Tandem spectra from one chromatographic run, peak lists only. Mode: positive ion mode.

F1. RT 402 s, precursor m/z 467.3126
467.3130  100; 465.2437  5; 419.2406  5; 407.3019  7; 407.2421  11; 400.2520  4
393.1997  18; 393.1600  7; 386.1741  7; 385.1554  4; 375.1861  7; 357.1629  8
340.1642  8; 339.1612  6; 327.1865  8; 304.1262  11; 302.1637  7; 298.1275  7
294.1096  5; 287.2001  7; 274.0123  5; 264.0552  5; 258.0336  10; 235.1115  8
233.1908  13; 231.1211  10; 215.9810  8; 185.1160  9; 183.1192  9; 173.0946  7
154.9397  9; 154.0912  7; 139.0671  8; 135.1142  7; 133.0623  9; 121.0511  9

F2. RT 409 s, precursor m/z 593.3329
593.3307  100; 591.3709  9; 591.2338  7; 590.3606  8; 534.6613  10; 519.2030  11
502.0772  9; 447.7891  8; 437.0680  12; 413.3151  12; 404.8500  7; 399.1576  13
335.0128  11; 331.2216  12; 325.2428  7; 319.2648  7; 265.0605  11; 263.9006  8
262.9214  10; 95.0803  17

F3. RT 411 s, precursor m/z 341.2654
341.2687  31; 325.2120  6; 323.2107  7; 301.1952  6; 271.1611  5; 265.1558  5
235.0204  6; 233.0194  4; 205.1312  8; 193.0535  6; 192.1458  5; 191.1434  100
191.1144  6; 179.0915  8; 175.1080  23; 151.1076  9

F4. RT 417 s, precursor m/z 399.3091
399.3069  100; 397.3693  5; 385.9436  4; 377.8224  7; 376.1678  4; 375.1565  4
373.9745  5; 371.9717  6; 359.1954  8; 358.1616  6; 352.9624  4; 341.2187  8
341.1807  10; 331.9692  4; 329.9506  6; 319.1878  4; 286.1068  5; 283.1640  4
274.9386  4; 272.8537  4; 271.9317  6; 245.9432  4; 221.1217  6; 209.0854  5
197.0125  5; 191.1067  5; 189.0341  6; 187.0277  5; 177.9779  4; 177.1300  4
173.1397  5; 145.0224  6; 135.0491  14; 125.0039  11; 115.9592  11; 107.0888  7

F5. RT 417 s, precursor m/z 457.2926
457.2873  100; 434.1323  4; 415.2594  5; 357.1591  9; 341.1667  4; 291.2102  13
288.1253  10; 277.1608  9; 227.1852  11; 226.1446  14; 224.8827  10; 192.0879  15
190.1246  13; 188.1004  15; 179.1000  13; 176.1017  10; 174.1315  4; 161.0958  10
149.9407  12; 134.0691  13; 107.0695  11

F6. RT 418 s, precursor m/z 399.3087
399.3067  100; 375.1589  6; 357.2350  2; 357.1609  4; 349.9713  6; 341.1815  3
334.2104  5; 329.1970  6; 323.1664  5; 319.1893  5; 307.1173  4; 298.9706  4
271.9949  5; 271.2177  6; 252.9348  4; 230.9379  5; 229.9253  6; 209.1092  5
188.1478  5; 187.1096  4; 182.1049  6; 150.0389  5; 147.1130  2; 135.0554  6
133.9671  10; 131.9729  6; 123.9945  4; 116.9642  10; 115.9613  5

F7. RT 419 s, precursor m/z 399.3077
399.3069  100; 397.2233  8; 393.0399  5; 381.2536  8; 374.2777  6; 360.1477  4
359.1757  8; 358.1458  2; 357.1562  14; 337.2033  7; 313.1496  6; 310.2740  9
307.1140  6; 293.0393  5; 290.9225  4; 287.9543  4; 286.1373  6; 272.0845  7
238.0557  7; 235.0771  8; 228.9698  6; 195.1053  5; 187.9817  7; 186.9666  8
184.9622  4; 140.9765  8

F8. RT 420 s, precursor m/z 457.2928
457.2910  100; 398.7212  4; 396.1476  5; 395.2135  9; 393.3310  5; 377.2076  8
377.0639  4; 359.1909  23; 348.2752  13; 348.1482  8; 345.1445  10; 341.1769  10
282.2702  8; 277.9914  6; 271.8983  10; 252.0936  8; 227.1445  8; 226.1410  18
211.0605  9; 209.1186  29; 201.1239  5; 190.1216  34; 180.1116  11; 167.0713  11
163.1181  11; 153.1171  8; 121.0647  15

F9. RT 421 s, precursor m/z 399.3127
399.3088  100; 397.4144  2; 397.2393  4; 396.3595  8; 377.2029  4; 375.1567  12
359.1845  3; 358.1634  8; 343.1845  7; 341.1830  7; 337.1920  3; 324.2112  8
281.0437  6; 247.0789  4; 229.8926  6; 161.9612  8; 133.9682  4

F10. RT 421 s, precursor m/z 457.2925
457.2926  100; 418.1368  3; 400.2399  11; 399.0991  5; 397.2532  8; 395.2578  6
369.2765  6; 343.1693  5; 341.1768  5; 327.1067  7; 323.2264  6; 299.0492  6
287.0390  5; 278.9907  4; 277.0228  6; 237.1198  8; 226.1434  4; 217.1857  6
209.1114  5; 206.1176  6; 205.1045  6; 189.0973  6; 185.0573  11; 179.0286  6
164.0916  7; 162.1221  5; 121.0655  8; 113.0945  8

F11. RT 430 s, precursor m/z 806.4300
806.4195  100; 764.3996  16; 747.5026  20; 746.4316  28; 725.8915  21; 717.4567  19
687.3716  18; 657.9291  15; 620.4943  24; 601.5268  17; 571.4321  18; 571.2057  12
549.3049  13; 507.2693  11; 417.0558  13; 413.1799  15; 409.8706  14; 391.2315  15
384.9575  22; 338.2287  13; 329.0355  18; 322.8362  20; 313.1966  14; 312.1961  27
311.1706  14; 311.1116  15; 264.1772  17; 254.1859  20; 251.1037  14; 239.0263  12
230.1319  12; 208.8888  12; 207.9964  21; 184.0909  14; 146.9872  23; 121.0984  13

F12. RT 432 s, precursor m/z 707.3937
707.3854  100; 705.3771  7; 690.5210  5; 660.9907  5; 656.1856  8; 651.4136  3
646.9581  6; 644.3818  4; 643.9905  6; 624.3466  3; 605.2695  3; 594.2748  7
574.0515  7; 527.3734  10; 527.2910  8; 525.0896  6; 512.2216  7; 480.3397  6
479.2888  5; 475.2435  4; 403.7479  3; 390.7782  6; 390.1593  7; 374.0656  8
358.2585  6; 327.2734  7; 311.2965  7; 244.7238  9; 241.0798  7; 229.0184  8
147.1086  7

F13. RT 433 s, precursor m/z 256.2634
214.0481  35; 186.1728  16; 172.1608  30; 162.9334  36; 158.1393  31; 147.1187  39
145.9854  21; 136.9756  12; 129.1088  35; 121.1002  28; 102.0824  71; 97.0958  100

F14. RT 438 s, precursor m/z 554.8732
554.8743  100; 552.9204  3; 551.6464  4; 551.2926  4; 551.2617  5; 533.2969  5
499.2433  6; 497.2983  15; 495.2542  4; 447.2828  6; 429.1413  4; 368.3368  4
366.3335  4; 360.8906  3; 351.2335  5; 342.3331  7; 341.3230  14; 340.3192  32
331.2453  3; 329.0424  7; 319.1820  6; 306.1583  5; 299.0566  6; 284.2707  5
283.2649  10; 277.1338  7; 275.2329  5; 274.1689  9; 273.0940  7; 263.1398  6
239.1284  4; 234.1746  5; 233.1760  5; 157.1286  6; 133.0507  8; 117.0835  5

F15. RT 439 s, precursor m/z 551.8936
550.3667  17; 549.2204  15; 533.2735  24; 515.0620  16; 513.2831  27; 512.9771  34
508.1248  18; 507.3297  24; 505.3574  30; 505.3214  30; 495.2791  34; 491.3211  18
486.2946  22; 453.2896  23; 452.9758  26; 447.3025  31; 437.9231  21; 427.0347  19
423.4039  30; 411.1980  13; 389.1192  22; 372.2559  21; 371.2472  23; 341.3246  18
340.3496  19; 340.3146  100; 331.2009  43; 297.1819  20; 283.2646  19; 281.1758  41
227.0909  37; 218.0336  26; 175.1338  54; 164.0293  33; 162.0534  32

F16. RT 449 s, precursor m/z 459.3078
459.3136  100; 457.3424  27; 455.4484  5; 441.3116  6; 399.2776  6; 398.1827  4
355.2018  4; 349.2065  4; 315.1787  4; 295.2060  8; 281.1132  6; 252.9106  5
220.1801  6; 220.1159  9; 209.0192  7; 176.0879  8; 161.0931  5; 147.1170  7
105.0502  10

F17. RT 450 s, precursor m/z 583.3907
583.3890  100; 581.3333  4; 581.2844  2; 562.3661  3; 559.0265  3; 558.1288  3
558.0094  7; 540.9781  3; 507.3361  2; 505.2845  2; 487.3065  2; 467.3279  5
465.2986  3; 447.2854  6; 445.2791  2; 429.2865  4; 389.2485  10; 378.3341  4
325.2198  2; 312.1490  3; 292.2206  3; 287.2256  4; 273.2193  3; 265.1272  2
253.0300  3; 252.1171  2; 245.9651  4; 234.1816  4; 226.1557  2; 192.0675  4
186.1217  8; 157.1001  5; 117.0942  13; 97.0259  6

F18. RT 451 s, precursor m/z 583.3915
583.3909  100; 581.3461  2; 580.3756  3; 566.3347  2; 563.3803  3; 558.0162  4
557.9497  3; 527.3866  4; 526.3465  3; 523.3525  4; 507.3470  3; 501.3192  3
479.3934  3; 476.0713  3; 475.9468  3; 469.3840  4; 466.3319  4; 447.3004  7
447.2520  3; 436.3028  2; 433.1687  3; 413.2139  3; 390.2477  4; 389.2492  6
373.2397  8; 331.2189  6; 327.2328  4; 327.1940  4; 324.1744  4; 313.2052  10
311.1273  5; 271.2068  3; 253.1077  3; 244.1728  5; 194.0948  5; 150.0931  4

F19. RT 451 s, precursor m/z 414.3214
412.3025  13; 409.3574  5; 396.2592  7; 337.2218  23; 301.0684  6; 287.1957  7
284.1947  6; 249.1281  13; 239.1063  14; 214.1972  11; 214.1754  13; 189.1244  9
172.0628  100; 154.0704  10; 154.0510  16; 153.0523  10; 126.0504  11; 118.0327  11

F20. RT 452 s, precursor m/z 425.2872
425.2835  100; 399.3221  16; 397.2144  10; 382.3209  17; 363.2705  15; 359.3044  14
343.1908  7; 337.1538  9; 325.2649  7; 324.0728  9; 321.2369  8; 311.1320  8
303.1914  7; 291.2031  12; 285.1053  14; 274.9402  5; 267.1747  10; 265.1446  10
257.1533  9; 251.1258  8; 249.1441  18; 234.0284  10; 229.1881  11; 187.0756  9
184.1255  11; 167.1448  13; 155.0599  10; 151.0712  17; 135.1124  14; 110.0957  25

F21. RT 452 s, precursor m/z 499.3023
499.3036  100; 497.3548  5; 483.3480  2; 443.1897  6; 440.0573  4; 433.0185  4
398.3108  3; 390.1878  7; 387.2562  4; 370.7360  5; 348.1950  5; 334.0704  2
330.1705  2; 325.2263  9; 253.1777  8; 236.1300  25; 233.1525  8; 209.1308  5
208.1305  7; 181.1139  9; 165.1800  4; 165.0882  22; 135.1141  7; 104.9908  10

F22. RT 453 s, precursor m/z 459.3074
459.3112  100; 457.3844  5; 393.1864  7; 382.1921  8; 301.1782  6; 203.1393  8
200.1151  11; 189.0888  13; 136.9335  10

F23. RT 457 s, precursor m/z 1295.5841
1295.5725  9; 978.9070  4; 974.9811  5; 661.2866  4; 660.2964  21; 659.2916  100
659.2170  5; 637.3350  11; 637.2986  16; 622.0270  6; 340.2612  5

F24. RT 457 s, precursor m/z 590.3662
590.3626  100; 588.3708  15; 587.5563  9; 531.3549  27; 530.3437  42; 523.1950  9
479.2300  11; 478.2391  18; 474.2814  20; 473.2805  9; 471.2592  9; 470.3227  14
441.1197  8; 418.2304  14; 407.2991  9; 347.0795  9; 311.9382  11; 286.1089  15
280.1756  10; 280.1537  12; 278.1697  9; 263.1438  8; 262.1463  23; 260.1273  10
244.1314  42; 234.1496  23; 233.1533  15; 207.1381  14; 207.0599  13; 196.0961  11
192.1722  9; 191.1416  10; 189.1350  8; 174.1234  8; 150.1273  8; 131.0791  12

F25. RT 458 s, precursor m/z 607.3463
607.3468  100; 605.2145  5; 604.6892  6; 604.3223  12; 563.3823  12; 548.3635  9
438.7905  15; 429.2824  7; 422.2546  12; 414.2452  9; 407.2626  14; 390.2458  8
388.2044  10; 386.9592  7; 381.3823  6; 373.1900  12; 323.8673  7; 286.1777  7
284.1049  14; 266.0989  14; 261.0659  18; 258.2210  16; 216.1592  15; 200.0886  14
171.0922  20; 141.0764  20; 126.0774  12

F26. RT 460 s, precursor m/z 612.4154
612.4126  100; 610.6510  5; 610.4547  6; 609.3522  6; 575.4818  4; 564.3859  5
563.3943  5; 558.0195  4; 557.2877  2; 534.9872  4; 513.1412  3; 512.3607  7
505.3342  6; 476.2964  6; 468.7436  4; 449.1459  3; 448.2844  10; 447.3075  10
445.2038  3; 421.2586  4; 405.1876  6; 390.2540  3; 389.2546  10; 362.9878  3
340.2085  14; 322.0991  4; 317.1433  6; 309.2026  5; 298.1591  6; 278.0896  4
255.1824  4; 251.0865  5; 173.0840  6; 157.1056  6; 130.0928  5

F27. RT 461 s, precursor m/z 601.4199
563.3577  27; 561.6094  17; 543.3752  32; 521.3802  20; 505.3265  40; 503.3162  17
498.3802  18; 492.3194  21; 487.3025  20; 447.2874  45; 445.2740  45; 409.2697  37
408.2064  17; 389.2460  98; 362.1903  18; 361.2147  42; 329.1891  19; 327.2187  19
322.1839  17; 313.1960  25; 270.1470  18; 257.0758  25; 251.1802  27; 236.0943  19
233.1757  24; 192.1561  17; 186.1219  24; 176.1375  18; 175.1684  28; 175.1361  100
172.9710  16; 157.1137  20; 140.0721  19; 135.1023  16; 117.0900  21; 99.0805  17

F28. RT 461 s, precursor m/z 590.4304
588.5734  42; 588.3519  100; 535.3238  27; 531.3403  90; 530.3524  64; 494.0453  25
478.2449  31; 470.3115  36; 419.2162  28; 419.1864  30; 418.2235  26; 343.1542  38
326.3245  27; 323.1283  45; 309.2260  50; 303.1011  44; 299.0941  36; 281.1603  30
280.1514  61; 278.1382  33; 277.2087  29; 263.1676  29; 262.1440  63; 262.1190  30
249.1149  26; 244.1216  26; 235.1389  30; 234.1441  53; 233.1720  51; 218.1570  33
216.1494  30; 175.1313  90; 149.0831  54; 139.1042  29; 117.0939  41; 108.0824  32

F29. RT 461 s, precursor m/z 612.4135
612.4127  100; 610.3563  6; 610.1696  4; 609.4047  3; 603.4260  5; 598.5459  3
559.0164  4; 558.0172  5; 551.3654  3; 532.0016  2; 512.3647  5; 505.3411  8
492.1620  4; 483.3676  5; 469.3087  5; 452.3419  3; 447.2832  3; 445.2674  4
389.2571  5; 381.2405  3; 371.2256  4; 367.1699  3; 354.9405  3; 353.1359  5
345.9783  2; 284.1677  4; 283.0330  5; 261.1358  5; 248.1261  5; 236.0902  3
235.1616  4; 233.1737  3; 215.1408  5; 175.1314  6; 118.0947  5; 117.0856  5

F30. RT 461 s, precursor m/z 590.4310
588.3672  20; 531.3495  32; 530.3429  53; 478.2316  62; 470.3222  25; 468.3046  24
425.3201  17; 424.2621  17; 418.2170  50; 407.2646  15; 367.2689  24; 364.1185  15
355.1949  16; 349.2469  18; 305.1514  15; 288.1180  16; 280.1552  69; 279.1464  22
262.1396  31; 244.1387  18; 234.1791  67; 234.1477  17; 233.1632  14; 221.1179  17
216.1345  20; 175.1335  46; 173.0774  34; 161.1376  19; 157.1192  100; 139.0353  20
135.0773  16; 117.1286  20; 117.0895  82; 115.0705  30; 101.0879  33; 99.0790  30

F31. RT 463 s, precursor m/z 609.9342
608.3517  64; 607.4243  46; 607.3113  52; 594.2191  30; 563.3736  90; 527.3798  32
519.2781  39; 505.3217  48; 498.4059  38; 490.8985  49; 483.3512  35; 448.2864  48
445.2760  35; 441.1763  31; 390.2464  41; 389.2520  95; 347.1836  35; 338.0999  30
331.2085  71; 330.2917  45; 317.1802  30; 301.1221  60; 295.1964  38; 283.1614  64
278.0941  44; 273.2140  41; 251.1284  31; 244.1343  40; 233.1764  68; 211.1639  41
210.0917  35; 175.1324  44; 163.0844  35; 161.1331  51; 117.0839  100; 109.1033  60

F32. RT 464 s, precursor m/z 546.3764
546.3738  100; 510.4580  7; 500.3839  5; 493.9997  8; 468.3650  7; 463.4096  6
436.2431  9; 435.2623  22; 434.2460  44; 432.2555  9; 419.2834  7; 350.0929  11
336.1718  8; 332.1853  8; 327.2249  10; 322.1232  8; 306.3006  9; 304.1228  12
293.1922  7; 276.1628  14; 258.1791  10; 258.1510  12; 235.1241  12; 227.0978  9
224.0295  8; 214.1578  7; 188.1403  9; 188.0046  14; 184.1276  9

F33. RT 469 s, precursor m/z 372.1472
372.1501  57; 370.2424  6; 319.0271  5; 318.0996  10; 318.0534  20; 317.0538  17
317.0116  9; 316.0883  75; 316.0608  100; 315.2139  5; 304.1397  5; 282.0225  7
262.0396  5; 261.9937  8; 261.0109  13; 260.0119  57; 259.9632  10; 259.9013  6
257.0772  8; 254.0930  8; 233.9871  5; 191.1239  7; 169.0043  10; 167.9960  15
167.8781  9; 166.9831  19; 163.0841  7; 150.0975  14; 149.0949  31; 149.0749  24
149.0537  7; 135.1135  10; 135.0985  9; 121.0603  15; 121.0273  9; 107.0790  10

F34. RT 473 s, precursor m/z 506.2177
506.2116  9; 418.2993  5; 357.1056  4; 334.2430  4; 325.2109  6; 321.2178  5
317.1749  4; 311.0007  5; 295.1160  5; 260.0137  4; 241.1188  4; 238.1193  7
236.1236  7; 227.1091  7; 201.0569  5; 199.1133  6; 192.1472  21; 191.1439  100
190.8291  5; 179.1022  6; 177.0941  13; 161.0951  4; 147.1087  9; 106.9635  7
105.0657  8

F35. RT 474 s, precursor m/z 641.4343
641.4344  100; 639.5624  2; 622.4238  2; 621.4514  3; 587.5547  2; 560.2962  2
557.4221  2; 552.4604  3; 545.3593  3; 536.9775  3; 535.4135  2; 506.3532  2
505.3493  5; 448.2979  2; 447.2855  4; 444.2088  2; 426.2362  2; 425.3013  2
411.1893  3; 395.2224  2; 391.3086  2; 390.2497  3; 389.2534  2; 371.0271  2
333.2828  3; 332.2177  2; 329.1792  2; 325.0999  3; 317.8639  2; 313.1992  4
301.2238  2; 218.1455  2; 217.1849  2; 195.0636  3; 157.1101  4; 121.0088  2

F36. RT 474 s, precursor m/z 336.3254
336.3233  100; 328.9126  10; 256.2613  11; 254.8467  12; 254.2446  9; 238.2193  10
224.1245  25; 219.2101  39; 212.2344  13; 212.2147  14; 202.1640  10; 193.1907  11
184.1653  11; 170.1452  9; 167.9948  11; 167.1384  16; 149.1350  10; 139.1151  15
137.1305  10; 136.1219  11; 135.1146  5; 128.1070  12; 125.0956  14; 114.0914  22
111.0840  18; 109.0989  10; 101.0765  21; 100.0962  12; 97.0639  12; 97.0520  12
96.0374  13; 95.0662  10

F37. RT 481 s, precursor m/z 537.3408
537.3372  100; 535.3334  21; 535.2761  8; 529.7985  4; 498.3456  10; 482.2907  5
478.3274  11; 477.3549  8; 477.3164  35; 441.9412  8; 425.2197  10; 423.1737  6
421.2349  8; 381.2201  5; 365.1981  15; 344.3883  8; 311.2973  7; 299.2513  6
299.1665  6; 295.0861  5; 293.0975  7; 249.1152  4; 232.0339  8; 226.0736  8
225.1212  10; 225.0464  10; 215.1628  6; 214.0807  10; 213.0758  50; 197.0654  10
195.0580  8; 183.0657  5; 177.0531  6; 174.0108  5; 169.0823  8; 139.0115  7

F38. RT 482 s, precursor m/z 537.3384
535.3907  22; 535.3220  57; 535.2704  29; 503.3340  15; 478.3211  41; 477.3159  63
476.3079  32; 474.1295  18; 423.1906  62; 421.2562  18; 393.7526  16; 368.2875  16
362.2383  28; 337.2118  29; 311.2785  22; 295.1942  16; 294.1667  16; 293.1713  13
270.1530  14; 266.1437  32; 265.1368  17; 260.2446  26; 250.1068  20; 249.1083  20
213.0715  100; 212.0396  27; 185.0770  20; 177.7870  17; 177.0587  18; 170.9368  31
167.0698  55; 163.1448  8; 149.0609  23

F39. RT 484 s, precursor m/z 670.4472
670.4534  100; 668.3935  3; 667.6274  3; 667.2838  3; 623.0381  8; 622.4061  2
622.0253  10; 621.9260  3; 621.4006  4; 575.5200  6; 568.4225  4; 564.3671  3
563.3751  5; 511.7885  3; 505.3327  3; 447.2878  4; 412.2121  4; 412.1255  3
396.2396  3; 393.3118  4; 389.2378  3; 381.2315  3; 375.2888  2; 373.2355  5
372.1690  2; 356.7355  5; 338.2183  3; 313.1999  4; 293.1045  3; 283.0985  6
277.1854  3; 274.9718  3; 207.1483  4; 186.1232  7; 176.1353  4; 140.0699  3

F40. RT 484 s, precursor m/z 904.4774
904.4822  35; 828.3955  5; 768.3969  5; 619.4684  5; 601.5170  4; 599.4985  8
597.5113  5; 575.4938  5; 569.2401  5; 555.3038  5; 386.2426  5; 306.9825  24
305.9801  100; 303.9921  7; 303.9793  7; 288.9800  4; 269.0062  5; 264.9127  5
261.2144  4; 184.0780  6; 146.9762  4

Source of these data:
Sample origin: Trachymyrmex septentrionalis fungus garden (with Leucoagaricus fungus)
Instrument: maXis
Study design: Fungus gardens of the ant Trachymyrmex septentrionalis were collected from colonies at several sites and extracted with dichloromethane-methanol. The study is a survey of fungus garden chemistry by LC-MS/MS, with solvent blanks and standard mixes as controls.
Latitude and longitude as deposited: 33.08 N, 81.77 W
Method: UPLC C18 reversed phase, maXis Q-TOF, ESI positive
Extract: dichloromethane-methanol 2:1
Material: fungus garden
Health: healthy
Setting: Georgia (colony collection site)
Study: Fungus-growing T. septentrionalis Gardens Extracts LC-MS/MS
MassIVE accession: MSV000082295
